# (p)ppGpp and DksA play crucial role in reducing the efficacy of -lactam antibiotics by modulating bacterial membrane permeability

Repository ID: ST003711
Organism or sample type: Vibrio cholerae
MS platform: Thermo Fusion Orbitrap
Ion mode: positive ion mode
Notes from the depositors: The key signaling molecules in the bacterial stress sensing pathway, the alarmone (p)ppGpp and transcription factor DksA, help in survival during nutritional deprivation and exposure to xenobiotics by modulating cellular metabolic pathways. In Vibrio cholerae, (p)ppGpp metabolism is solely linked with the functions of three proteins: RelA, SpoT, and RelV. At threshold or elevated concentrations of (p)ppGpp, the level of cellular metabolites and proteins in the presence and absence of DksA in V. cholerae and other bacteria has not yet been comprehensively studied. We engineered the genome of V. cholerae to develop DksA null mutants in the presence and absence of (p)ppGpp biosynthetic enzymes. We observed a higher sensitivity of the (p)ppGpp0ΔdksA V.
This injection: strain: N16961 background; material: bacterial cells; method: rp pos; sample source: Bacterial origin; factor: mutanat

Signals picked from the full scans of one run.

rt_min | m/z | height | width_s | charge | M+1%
9.09 | 285.1911 | 1.7e4 | 222 | - | -
9.09 | 234.1781 | 1.7e4 | 452 | - | -
9.09 | 351.2491 | 1.2e4 | 7 | - | -
9.09 | 453.1885 | 9.2e3 | 16 | - | -
9.09 | 225.1962 | 8.9e3 | 179 | - | -
9.09 | 192.0085 | 6.2e3 | 14 | - | -
9.12 | 301.1410 | 4.5e4 | 42 | - | -
9.12 | 179.1043 | 2.2e4 | 11 | - | -
9.12 | 240.1650 | 1.6e4 | 39 | - | -
9.12 | 163.1117 | 1.5e4 | 16 | - | -
9.12 | 273.2425 | 1.2e4 | 204 | - | -
9.12 | 205.1220 | 9.6e3 | 23 | - | -
9.12 | 291.2279 | 8.8e3 | 14 | - | -
9.12 | 413.2662 | 8.6e3 | 16 | - | -
9.12 | 198.0373 | 7.3e3 | 11 | - | -
9.12 | 306.2428 | 6.3e3 | 14 | - | -
9.12 | 365.1055 | 6.0e3 | 21 | - | -
9.14 | 157.0836 | 3.8e4 | 41 | - | -
9.14 | 163.0390 | 3.1e4 | 9 | - | -
9.14 | 181.0495 | 2.6e4 | 9 | - | -
9.14 | 151.0452 | 1.1e4 | 220 | - | -
9.14 | 120.9804 | 1.1e4 | 20 | - | -
9.14 | 303.1203 | 8.2e3 | 14 | - | -
9.14 | 151.0966 | 6.7e3 | 41 | - | -
9.17 | 97.1013 | 4.9e4 | 21 | - | -
9.17 | 279.1202 | 2.9e4 | 11 | - | -
9.17 | 205.9877 | 2.6e4 | 136 | - | -
9.17 | 115.1118 | 2.3e4 | 14 | - | -
9.17 | 113.1074 | 1.8e4 | 106 | - | -
9.17 | 183.1380 | 1.6e4 | 46 | - | -
9.17 | 288.1806 | 1.2e4 | 14 | - | -
9.17 | 442.3010 | 1.2e4 | 133 | - | -
9.17 | 313.2738 | 1.1e4 | 59 | - | -
9.17 | 237.1489 | 9.0e3 | 23 | - | -
9.17 | 468.1020 | 6.9e3 | 21 | - | -
9.17 | 307.1517 | 5.5e3 | 16 | - | -
9.17 | 464.1436 | 4.6e3 | 18 | - | -
9.20 | 213.0887 | 4.9e4 | 12 | - | -
9.20 | 191.1642 | 3.2e4 | 7 | - | -
9.20 | 193.1223 | 2.8e4 | 27 | - | -
9.20 | 401.1596 | 2.2e4 | 11 | - | -
9.20 | 452.2773 | 1.8e4 | 12 | - | -
9.20 | 309.1309 | 1.7e4 | 11 | - | -
9.20 | 189.1274 | 7.9e3 | 18 | - | -
9.20 | 483.2718 | 7.3e3 | 11 | - | -
9.23 | 219.1355 | 4.9e4 | 12 | - | -
9.23 | 197.1536 | 4.9e4 | 18 | - | -
9.23 | 195.1016 | 4.4e4 | 5 | - | -
9.23 | 209.1148 | 3.8e4 | 9 | - | -
9.23 | 187.1115 | 1.6e4 | 9 | - | -
9.23 | 215.1042 | 1.4e4 | 18 | - | -
9.23 | 233.1176 | 1.4e4 | 11 | - | -
9.23 | 355.2822 | 7.3e3 | 16 | - | -
9.23 | 265.1414 | 7.2e3 | 32 | - | -
9.23 | 218.0280 | 5.7e3 | 35 | - | -
9.26 | 134.0812 | 3.9e4 | 293 | - | -
9.26 | 305.1359 | 2.1e4 | 16 | - | -
9.26 | 283.1177 | 1.9e4 | 12 | - | -
9.26 | 299.1238 | 1.8e4 | 9 | - | -
9.26 | 241.1799 | 1.4e4 | 9 | - | -
9.26 | 243.1355 | 1.2e4 | 12 | - | -
9.26 | 137.0962 | 1.2e4 | 83 | - | -
9.26 | 384.3473 | 9.9e3 | 9 | - | -
9.29 | 253.0836 | 4.9e4 | 7 | - | -
9.29 | 242.1751 | 4.7e4 | 11 | - | -
9.29 | 241.1410 | 4.6e4 | 7 | - | -
9.29 | 179.1431 | 4.1e4 | 9 | - | -
9.29 | 121.1013 | 2.0e4 | 11 | - | -
9.29 | 231.0990 | 1.8e4 | 16 | - | -
9.29 | 185.0960 | 1.7e4 | 11 | - | -
9.29 | 227.1643 | 8.5e3 | 41 | - | -
9.29 | 81.0530 | 6.8e3 | 20 | - | -
9.29 | 457.3500 | 6.7e3 | 20 | - | -
9.32 | 217.1201 | 4.5e4 | 7 | - | -
9.32 | 261.1461 | 4.4e4 | 9 | - | -
9.32 | 245.1147 | 4.2e4 | 5 | - | -
9.32 | 225.1485 | 3.6e4 | 21 | - | -
9.32 | 348.3109 | 3.3e4 | 7 | - | -
9.32 | 393.2975 | 2.6e4 | 18 | - | -
9.32 | 135.0805 | 2.5e4 | 7 | - | -
9.32 | 293.1358 | 2.4e4 | 18 | - | -
9.32 | 353.2663 | 1.4e4 | 35 | - | -
9.32 | 206.1023 | 1.4e4 | 98 | - | -
9.32 | 537.3950 | 8.9e3 | 9 | - | -
9.35 | 504.3062 | 2.3e4 | 19 | - | -
9.35 | 205.1223 | 1.9e4 | 12 | - | -
9.35 | 237.1458 | 1.4e4 | 21 | - | -
9.35 | 207.1380 | 1.3e4 | 18 | - | -
9.35 | 263.1640 | 1.1e4 | 37 | - | -
9.35 | 378.2401 | 1.1e4 | 18 | - | -
9.38 | 289.1411 | 4.4e4 | 5 | - | -
9.38 | 249.1488 | 3.8e4 | 26 | - | -
9.38 | 177.1275 | 2.7e4 | 9 | - | -
9.38 | 267.1593 | 2.4e4 | 9 | - | -
9.38 | 130.9630 | 1.8e4 | 143 | - | -
9.38 | 463.1462 | 8.7e3 | 18 | - | -
9.41 | 223.1693 | 4.4e4 | 16 | - | -
9.44 | 824.6006 | 4.7e4 | 5 | - | -
9.44 | 762.4974 | 4.4e4 | 9 | - | -
9.44 | 291.1944 | 2.9e4 | 9 | - | -
9.47 | 311.2581 | 9.1e3 | 19 | - | -
9.47 | 171.1016 | 7.8e3 | 25 | - | -
9.50 | 235.1330 | 3.7e4 | 11 | - | -
9.50 | 87.0442 | 2.9e4 | 11 | - | -
9.50 | 131.9614 | 1.2e4 | 119 | - | -
9.53 | 257.1148 | 3.8e4 | 7 | - | -
9.53 | 341.3164 | 3.0e4 | 5 | - | -
9.53 | 165.1274 | 2.0e4 | 34 | - | -
9.53 | 167.1431 | 1.5e4 | 101 | - | -
9.53 | 332.2795 | 1.5e4 | 12 | - | -
9.53 | 233.1519 | 1.5e4 | 23 | - | -
9.56 | 175.1117 | 4.6e4 | 9 | - | -
9.56 | 425.1571 | 3.8e4 | 7 | - | -
9.56 | 321.1309 | 2.8e4 | 7 | - | -
9.56 | 605.2373 | 2.5e4 | 7 | - | -
9.56 | 263.0563 | 2.2e4 | 14 | - | -
9.56 | 277.1409 | 1.4e4 | 11 | - | -
9.56 | 206.1023 | 1.2e4 | 50 | - | -
9.56 | 496.4209 | 1.1e4 | 11 | - | -
9.56 | 584.4731 | 1.1e4 | 7 | - | -
9.56 | 105.0398 | 9.3e3 | 62 | - | -
9.59 | 393.2972 | 4.4e4 | 5 | - | -
9.59 | 441.2976 | 3.9e4 | 11 | - | -
9.59 | 157.0835 | 3.0e4 | 64 | - | -
9.59 | 227.2006 | 2.8e4 | 12 | - | -
9.59 | 325.2713 | 2.3e4 | 11 | - | -
9.59 | 162.9913 | 2.1e4 | 9 | - | -
9.59 | 478.3680 | 2.0e4 | 9 | - | -
9.59 | 457.3499 | 1.8e4 | 9 | - | -
9.59 | 193.1223 | 1.8e4 | 16 | - | -
9.59 | 147.1200 | 1.6e4 | 34 | - | -
9.59 | 353.2662 | 1.6e4 | 76 | - | -
9.59 | 303.2894 | 1.5e4 | 11 | - | -
9.59 | 194.1176 | 1.5e4 | 50 | - | -
9.59 | 74.0602 | 1.4e4 | 55 | - | -
9.59 | 80.9480 | 1.2e4 | 19 | - | -
9.59 | 540.4470 | 1.1e4 | 12 | - | -
9.59 | 181.1223 | 9.4e3 | 12 | - | -
9.59 | 173.9848 | 8.1e3 | 9 | - | -
9.59 | 120.0198 | 7.9e3 | 12 | - | -
9.62 | 271.1304 | 5.0e4 | 18 | - | -
9.62 | 407.3017 | 4.0e4 | 11 | - | -
9.62 | 201.1275 | 3.9e4 | 7 | - | -
9.62 | 141.0911 | 1.5e4 | 55 | - | -
9.62 | 89.0598 | 1.3e4 | 55 | - | -
9.62 | 289.2738 | 1.1e4 | 27 | - | -
9.62 | 197.0177 | 8.6e3 | 14 | - | -
9.68 | 172.1696 | 4.1e4 | 9 | - | -
9.68 | 135.0805 | 4.1e4 | 11 | - | -
9.68 | 203.1406 | 3.8e4 | 9 | - | -
9.68 | 237.1490 | 2.6e4 | 9 | - | -
9.68 | 186.1852 | 1.7e4 | 9 | - | -
9.68 | 251.1613 | 1.1e4 | 11 | - | -
9.70 | 189.1274 | 2.2e4 | 12 | - | -
9.70 | 207.1378 | 1.8e4 | 14 | - | -
9.73 | 273.1098 | 4.8e4 | 7 | - | -
9.73 | 302.1432 | 1.2e4 | 7 | - | -
9.73 | 162.9737 | 1.1e4 | 108 | - | -
9.73 | 704.4863 | 9.0e3 | 23 | - | -
9.76 | 237.1458 | 3.0e4 | 12 | - | -
9.76 | 155.0679 | 1.6e4 | 188 | - | -
9.76 | 221.1900 | 8.5e3 | 28 | - | -
9.79 | 370.2511 | 3.5e4 | 41 | - | -
9.79 | 270.2792 | 1.9e4 | 19 | - | -
9.79 | 806.4184 | 1.7e4 | 32 | - | -
9.79 | 113.1074 | 1.7e4 | 69 | - | -
9.79 | 242.2478 | 1.4e4 | 9 | - | -
9.79 | 251.1636 | 1.1e4 | 14 | - | -
9.79 | 678.4706 | 8.6e3 | 21 | - | -
9.79 | 81.0171 | 7.1e3 | 23 | - | -
9.82 | 191.1430 | 2.9e4 | 14 | - | -
9.82 | 761.4898 | 2.6e4 | 32 | - | -
9.82 | 314.3054 | 2.5e4 | 11 | - | -
9.82 | 187.1117 | 1.9e4 | 14 | - | -
9.82 | 715.4521 | 1.8e4 | 76 | - | -
9.82 | 693.4704 | 1.4e4 | 42 | - | -
9.82 | 257.1359 | 1.2e4 | 64 | - | -
9.82 | 349.1809 | 1.1e4 | 42 | - | -
9.82 | 321.2062 | 1.1e4 | 18 | - | -
9.82 | 454.2927 | 1.1e4 | 14 | - | -
9.82 | 823.4828 | 1.0e4 | 18 | - | -
9.82 | 277.1410 | 1.0e4 | 11 | - | -
9.85 | 319.0788 | 4.1e4 | 14 | - | -
9.85 | 347.1842 | 1.5e4 | 14 | - | -
9.85 | 451.3395 | 9.3e3 | 11 | - | -
9.85 | 175.9852 | 8.0e3 | 30 | - | -
9.85 | 341.2662 | 7.8e3 | 12 | - | -
9.88 | 314.3418 | 4.1e4 | 7 | - | -
9.88 | 253.1409 | 2.3e4 | 16 | - | -
9.88 | 283.1878 | 1.2e4 | 7 | - | -
9.88 | 202.0331 | 1.1e4 | 28 | - | -
9.91 | 534.4855 | 2.4e4 | 25 | - | -
9.91 | 759.4477 | 2.0e4 | 53 | - | -
9.91 | 337.0750 | 1.9e4 | 7 | - | -
9.91 | 766.4688 | 1.4e4 | 39 | - | -
9.91 | 329.1727 | 7.8e3 | 9 | - | -
9.94 | 331.1878 | 3.6e4 | 7 | - | -
9.94 | 225.1851 | 2.1e4 | 12 | - | -
9.94 | 395.3132 | 2.0e4 | 9 | - | -
9.94 | 243.1955 | 1.5e4 | 12 | - | -
